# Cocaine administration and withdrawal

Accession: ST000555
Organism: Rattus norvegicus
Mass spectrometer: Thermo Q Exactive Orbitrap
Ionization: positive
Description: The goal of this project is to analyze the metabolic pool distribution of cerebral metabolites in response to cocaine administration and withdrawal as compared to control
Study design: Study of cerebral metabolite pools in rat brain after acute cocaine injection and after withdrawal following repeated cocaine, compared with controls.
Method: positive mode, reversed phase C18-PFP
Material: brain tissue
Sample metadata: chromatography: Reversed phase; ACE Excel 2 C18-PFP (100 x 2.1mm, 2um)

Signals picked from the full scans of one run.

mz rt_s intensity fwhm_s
981.7 184 1.3e5 2
735.9 184 2.6e5 3
813.6 185 5.9e5 3
757.7 185 2.8e5 1
650.8 185 1.8e5 3
608.8 185 1.7e5 1
753.5 185 1.6e5 2
761.5 185 2.4e6 2
609.4 185 1.0e6 2
760.7 185 3.3e5 2
732.7 185 5.9e5 3
160.2 185 5.4e5 2
376.1 185 2.2e5 3
651.0 185 1.6e5 2
829.0 185 1.3e5 4
732.5 186 6.0e5 3
586.3 186 3.5e5 3
976.3 186 2.3e5 3
139.2 186 5.8e5 2
811.4 186 3.3e5 1
727.1 186 3.2e5 2
814.4 186 2.2e5 2
267.1 186 1.8e5 2
211.2 186 1.3e5 3
234.1 187 2.4e6 2
217.1 187 1.3e6 2
757.3 187 3.1e5 3
649.2 187 2.9e5 2
823.9 187 1.8e5 2
239.2 187 1.7e5 2
570.5 187 1.7e5 2
758.0 187 3.0e6 3
606.6 187 1.2e6 3
684.4 187 5.6e5 3
855.0 187 4.7e5 2
662.1 187 1.4e5 3
763.9 187 1.3e5 5
752.1 187 2.7e5 3
605.9 188 1.4e5 3
908.8 188 1.3e5 4
719.6 188 1.6e5 2
959.3 188 1.5e5 2
720.6 188 1.5e5 5
720.1 189 3.9e5 3
959.7 189 2.4e5 2
583.2 190 1.5e5 3
520.3 190 3.0e5 2
211.2 190 1.3e5 2
583.5 191 1.3e5 2
721.9 191 5.8e5 2
902.1 191 4.4e5 3
601.6 191 2.7e5 2
901.5 192 1.4e5 3
719.2 193 8.5e5 3
898.6 193 7.6e5 3
599.4 193 3.3e5 3
994.9 194 2.9e5 2
741.7 195 4.5e5 3
192.1 195 1.5e5 3
888.5 195 1.3e5 3
741.0 196 7.0e5 2
638.4 196 1.5e5 4
564.3 196 2.4e5 2
798.2 197 5.6e5 2
638.9 197 3.8e5 3
96.0 198 3.9e5 6
797.7 198 1.2e5 5
151.1 198 1.5e6 2
636.1 198 4.7e5 2
794.7 199 8.1e5 2
150.2 199 1.8e5 3
635.8 199 4.2e5 2
837.5 201 1.3e5 2
608.3 202 1.9e5 2
760.1 202 1.6e5 2
817.2 203 4.0e5 2
247.2 204 1.4e5 3
697.4 205 6.7e5 2
470.0 205 5.2e5 2
870.7 205 3.8e5 2
453.4 205 3.1e5 2
871.4 205 1.1e6 2
732.5 206 2.8e5 2
738.0 207 2.6e5 3
652.3 207 1.5e5 2
850.6 207 1.5e5 2
182.2 207 2.3e6 3
199.0 207 2.1e6 3
377.6 207 8.1e5 2
361.8 207 4.0e5 2
378.7 207 3.4e5 3
767.1 207 2.1e5 3
849.9 207 2.0e5 5
596.0 207 1.9e5 3
204.2 207 1.8e5 3
376.4 207 1.7e5 2
383.9 207 1.6e5 3
884.6 207 1.3e5 3
657.6 207 1.2e5 2
198.0 208 8.2e6 3
181.2 208 7.9e6 3
180.3 208 1.2e6 3
203.2 208 6.0e5 3
737.5 208 3.6e5 3
135.2 208 3.5e5 3
382.9 208 3.0e5 2
595.0 208 2.6e5 2
596.9 208 2.4e5 3
96.0 208 1.9e5 3
594.1 208 1.7e5 3
597.9 208 1.7e5 2
785.0 208 1.6e5 2
708.5 208 1.3e5 4
884.0 208 1.3e5 3
197.3 208 8.9e5 4
631.0 211 1.8e5 3
389.3 211 1.4e5 2
357.4 211 2.6e5 2
186.1 212 2.1e5 13
95.7 212 1.6e5 11
764.7 213 4.6e5 2
96.0 213 2.6e5 2
807.3 214 1.8e5 3
853.4 215 1.9e5 3
379.3 215 2.6e5 2
920.6 216 1.7e5 2
401.3 219 2.5e5 2
280.3 219 1.7e5 2
901.7 219 1.6e5 4
168.1 221 2.0e5 3
150.2 221 5.1e6 3
151.2 221 1.2e6 3
167.0 221 6.1e5 3
299.0 221 5.8e5 2
181.9 221 4.7e5 3
300.0 221 3.5e5 2
149.3 221 3.2e5 3
172.1 221 1.7e5 3
423.4 223 2.4e5 2
916.6 223 6.6e5 3
180.1 223 5.9e5 3
163.1 224 2.1e5 3
849.2 226 6.5e5 2
445.3 226 1.9e5 2
884.1 226 1.3e5 2
883.6 226 1.9e5 3
243.1 227 2.9e5 3
341.0 227 1.6e5 2
171.2 227 2.0e6 3
467.4 229 2.7e5 2
301.2 231 4.3e5 2
320.0 231 3.8e5 2
603.9 231 3.7e5 2
302.2 231 3.0e5 2
602.0 231 1.4e5 2
303.2 231 1.3e5 2
334.2 231 1.3e5 3
319.0 231 6.8e5 3
602.9 231 4.3e5 2
489.3 232 2.3e5 2
300.3 232 1.5e5 2
511.3 234 1.8e5 2
212.0 235 1.8e5 3
533.5 237 2.2e5 2
220.1 237 1.3e5 3
95.8 237 3.5e5 6
366.3 239 7.2e5 2
555.4 239 2.1e5 2
96.0 241 3.8e5 4
577.4 241 1.5e5 3
599.5 243 1.7e5 2
195.9 244 2.7e5 25
212.1 245 3.6e5 3
139.2 245 3.0e5 3
213.0 245 1.4e5 3
195.2 245 2.0e5 3
621.5 245 1.5e5 3
908.2 246 4.7e5 3
840.7 246 2.9e5 2
846.7 246 2.6e5 2
914.4 246 2.5e5 3
846.0 246 2.2e5 3
841.2 246 1.9e5 4
908.7 247 1.0e6 5
813.1 247 1.4e5 3
989.3 247 1.4e5 4
914.0 247 1.3e5 4
909.1 247 7.5e5 3
873.7 247 1.7e5 2
879.7 247 1.6e5 3
913.4 247 1.4e5 2
95.6 247 2.0e5 5
449.9 249 1.3e5 2
942.6 249 1.8e5 3
811.6 250 2.5e5 2
806.4 250 2.9e5 2
687.6 250 1.4e5 2
932.1 251 1.6e5 4
864.8 251 2.1e5 3
932.6 252 8.9e5 2
869.8 252 2.1e5 3
870.6 252 2.0e5 4
479.2 252 1.5e5 2
938.3 252 1.5e5 3
938.0 252 2.7e5 4
939.8 252 1.7e5 3
950.3 252 1.3e5 3
96.8 253 2.1e6 78
493.9 253 1.9e5 2
508.5 255 1.7e5 2
917.0 255 1.4e5 3
523.3 256 1.4e5 3
198.1 257 1.8e5 3
537.9 258 2.3e5 2
552.6 259 2.5e5 2
865.5 260 1.3e5 3
567.3 260 2.0e5 2
581.9 261 1.8e5 2
596.6 262 1.8e5 2
611.3 263 1.3e5 2
242.0 268 1.6e6 3
256.0 268 1.6e5 3
256.9 268 1.4e5 3
225.2 268 7.3e5 3
865.6 268 1.6e5 3
226.1 269 8.7e5 2
199.1 269 3.4e5 3
209.2 269 3.0e5 2
227.1 269 2.8e5 3
90.1 269 1.9e5 115
889.8 273 1.3e5 3
95.8 273 2.2e5 11
878.5 280 1.4e5 3
256.1 281 4.0e5 2
239.2 281 1.8e5 2
158.2 283 5.9e5 2
396.1 284 1.8e5 3
279.1 286 2.0e5 2
988.8 289 1.3e5 3
981.3 289 1.3e5 2
932.5 289 1.2e5 2
993.4 289 1.3e5 3
982.3 289 1.3e5 3
225.2 291 4.4e5 2
948.5 291 1.2e5 3
374.9 294 1.6e5 2
209.2 297 4.4e5 2
468.1 298 3.3e5 2
95.8 298 2.5e5 8
306.2 303 6.0e6 2
289.0 303 1.1e6 2
311.3 303 5.3e5 2
288.3 304 2.1e5 3
540.1 305 2.2e5 2
198.2 305 1.3e5 16
341.9 306 3.2e5 2
246.1 306 1.8e5 2
277.9 307 1.7e5 2
324.4 308 9.8e5 2
323.5 308 2.0e5 2
332.1 310 2.2e5 3
337.3 310 1.6e5 3
196.8 310 1.4e5 18
612.2 310 1.5e5 2
165.0 311 1.5e5 26
378.2 314 1.4e7 3
361.1 314 3.6e6 2
383.3 314 1.6e6 3
329.9 314 3.3e5 3
279.1 314 2.9e5 3
335.3 314 1.4e5 3
271.9 315 1.3e5 2
87.1 316 5.1e5 24
102.2 316 4.8e5 6
198.9 316 2.6e5 7
186.2 316 1.3e5 7
200.8 317 1.3e5 6
290.1 319 1.4e5 3
450.2 322 1.6e7 2
433.1 322 4.2e6 2
455.4 322 3.0e6 2
492.1 322 2.2e5 3
394.2 327 2.4e5 2
478.3 327 1.3e5 2
504.6 327 3.5e5 3
281.2 327 1.6e5 2
522.3 328 1.3e7 2
527.5 328 3.1e6 2
505.2 328 2.9e6 2
564.2 328 1.9e5 3
370.3 328 2.3e5 2
346.2 330 1.6e5 2
396.2 332 4.5e5 2
401.4 332 1.7e5 2
594.3 333 1.0e7 3
599.6 333 2.3e6 3
577.2 333 1.4e6 2
480.3 333 2.9e5 2
320.2 333 1.8e5 2
636.2 333 1.4e5 3
325.3 333 1.3e5 2
372.2 334 4.0e5 2
377.4 334 1.7e5 2
666.3 338 4.6e6 3
671.6 338 1.3e6 3
649.2 338 5.3e5 2
348.1 338 2.5e5 3
353.4 338 1.4e5 3
348.2 339 1.7e5 4
374.1 341 1.1e6 2
734.7 341 3.4e5 2
379.4 341 2.9e5 2
357.2 341 1.4e5 4
738.4 344 8.8e5 3
378.3 344 3.0e5 2
743.7 344 1.7e5 3
186.1 345 1.3e5 23
872.5 349 4.2e5 20
810.4 349 1.8e5 2
414.4 349 1.4e5 3
391.1 351 1.5e5 3
381.4 351 2.6e5 3
369.4 351 2.1e5 7
376.1 352 6.8e5 2
738.8 352 3.4e5 1
359.2 352 1.8e5 2
388.1 352 1.6e5 3
417.4 355 8.0e5 4
454.0 356 4.2e5 4
811.0 356 9.0e6 3
395.2 356 7.9e6 3
810.3 356 7.6e5 4
809.6 356 4.8e5 2
802.7 356 1.5e5 4
495.6 356 1.4e5 4
603.5 356 1.3e5 2
826.1 356 1.2e5 3
805.2 357 1.2e7 3
806.7 357 4.2e6 3
619.3 357 1.3e5 3
807.1 357 3.0e6 4
620.5 357 4.3e5 2
411.9 358 8.5e5 4
409.9 358 1.7e5 5
455.1 358 1.5e5 4
206.7 361 5.8e5 4
198.8 361 4.2e5 20
208.7 361 3.6e5 4
204.1 361 2.7e5 4
200.8 361 1.8e5 19
204.7 361 1.2e6 4
172.9 361 1.1e6 4
328.7 361 6.7e5 4
174.9 361 6.5e5 4
330.8 361 5.6e5 4
326.7 361 5.4e5 4
208.0 361 2.6e5 4
256.8 361 2.3e5 3
288.5 361 2.3e5 3
332.7 361 2.1e5 4
176.1 361 1.7e5 3
314.4 361 1.5e5 5
177.0 362 3.6e5 4
282.7 362 3.0e5 15
160.9 362 2.8e5 4
268.7 362 1.6e5 16
328.1 362 1.5e5 4
274.7 362 1.3e5 3
873.5 365 4.2e5 13
665.5 369 2.0e5 5
369.4 372 1.9e5 12
608.3 372 1.4e5 16
666.2 372 7.3e5 11
872.5 372 6.9e5 14
186.9 373 3.1e5 8
874.5 373 1.4e5 16
181.0 375 5.2e5 11
87.2 375 3.2e5 19
212.6 375 2.3e5 3
180.3 375 2.0e5 24
153.1 375 1.6e5 4
204.7 375 3.3e5 3
173.0 375 2.7e5 3
206.7 375 2.1e5 2
175.0 375 1.8e5 3
208.8 375 1.4e5 3
139.1 376 2.9e5 5
125.1 376 2.1e5 5
182.0 377 3.7e5 5
198.0 377 1.3e5 10
195.8 378 2.0e6 9
194.0 378 1.8e5 12
164.2 378 1.4e5 25
196.8 380 3.1e5 17
95.6 380 1.3e5 7
96.8 382 1.4e6 15
195.2 382 2.7e5 22
165.0 383 2.6e5 23
96.1 383 2.0e5 7
209.8 388 2.0e5 31
